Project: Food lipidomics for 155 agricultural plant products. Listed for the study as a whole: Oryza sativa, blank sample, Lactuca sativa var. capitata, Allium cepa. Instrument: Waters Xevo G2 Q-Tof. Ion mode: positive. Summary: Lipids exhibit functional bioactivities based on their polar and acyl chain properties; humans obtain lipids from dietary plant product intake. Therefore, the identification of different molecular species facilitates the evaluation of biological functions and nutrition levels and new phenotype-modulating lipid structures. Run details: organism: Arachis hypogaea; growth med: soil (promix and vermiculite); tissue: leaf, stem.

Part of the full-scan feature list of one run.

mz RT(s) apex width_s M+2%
181.123 192 1.9e3 7 -
872.533 192 1.9e3 4 -
849.591 192 8.0e2 3 -
331.272 192 5.6e2 9 -
339.270 193 2.0e3 6 -
409.779 193 1.6e3 6 -
147.931 193 1.1e3 30 -
661.543 193 7.5e2 6 -
862.479 193 3.3e2 4 -
796.558 195 1.5e3 8 -
847.597 195 6.2e2 6 -
142.025 195 6.1e2 6 -
787.572 195 5.5e2 8 -
429.374 196 1.6e3 5 -
805.547 196 1.2e3 6 -
779.528 196 6.1e2 9 -
111.091 196 5.3e2 39 -
846.575 196 4.7e2 11 -
780.542 196 3.4e2 15 -
804.540 197 1.4e3 16 -
207.160 197 4.4e2 23 -
171.147 198 6.1e2 12 -
953.598 198 4.0e2 11 -
170.128 199 8.1e2 15 -
758.567 199 5.3e2 20 -
692.490 199 3.8e2 5 -
425.801 200 1.2e3 3 -
447.383 200 1.0e3 10 -
777.544 200 4.4e2 6 -
755.532 201 9.2e2 9 -
149.931 201 9.0e2 35 -
188.958 201 7.9e2 76 -
824.584 201 4.3e2 19 -
968.613 202 1.5e3 10 -
821.522 202 1.2e3 6 -
714.504 202 8.8e2 13 -
1328.548 202 7.4e2 9 -
800.561 202 5.3e2 11 -
952.603 202 5.0e2 9 -
788.524 204 1.7e3 9 -
808.523 204 1.7e3 13 -
790.548 204 1.4e3 12 -
1325.125 204 1.3e3 9 -
1325.331 204 1.2e3 13 -
841.547 204 1.1e3 13 -
1325.542 204 9.0e2 11 -
167.037 204 7.3e2 10 -
1104.449 204 6.8e2 10 -
1328.940 204 5.8e2 21 -
971.557 206 1.7e3 6 -
322.268 206 7.6e2 14 -
1104.602 206 3.8e2 19 -
628.481 208 1.8e3 21 -
827.585 208 1.1e3 12 -
413.801 208 9.0e2 14 -
782.576 208 5.2e2 10 -
813.584 212 2.0e3 11 -
860.577 212 1.8e3 14 -
968.627 212 1.3e3 12 -
753.527 212 9.2e2 7 -
786.548 212 7.8e2 13 -
819.566 217 1.8e3 15 -
570.422 219 1.7e3 11 -
690.507 219 7.2e2 28 -
800.590 221 8.0e2 13 -
796.532 221 3.6e2 9 -
549.405 223 1.9e3 15 -
429.313 223 1.9e3 8 -
880.605 225 5.1e2 19 -
781.444 227 8.0e2 15 -
850.592 230 7.1e2 24 -
1461.026 232 1.8e3 17 -
1453.043 232 1.2e3 19 -
1441.033 236 1.9e3 11 -
1527.084 236 1.2e3 16 -
836.608 238 1.7e3 9 -
1543.086 238 1.3e3 20 -
184.073 238 1.2e3 9 -
910.654 238 9.4e2 13 -
1499.039 243 1.5e3 13 -
1467.010 243 1.1e3 19 -
826.590 247 1.8e3 10 -
413.800 247 1.7e3 8 -
904.561 247 1.4e3 15 -
810.584 247 1.1e3 10 -
713.507 249 1.4e3 13 -
184.078 249 1.1e3 21 -
759.707 251 1.6e3 11 -
552.515 251 1.5e3 15 -
818.629 251 1.1e3 15 -
1472.115 251 7.6e2 17 -
1509.090 253 1.4e3 17 -
826.605 253 6.3e2 19 -
689.505 255 1.2e3 24 -
1485.103 255 5.7e2 9 -
207.158 255 3.3e2 11 -
712.488 258 1.8e3 19 -
1473.089 260 1.8e3 19 -
745.544 260 1.7e3 11 -
906.526 260 1.4e3 13 -
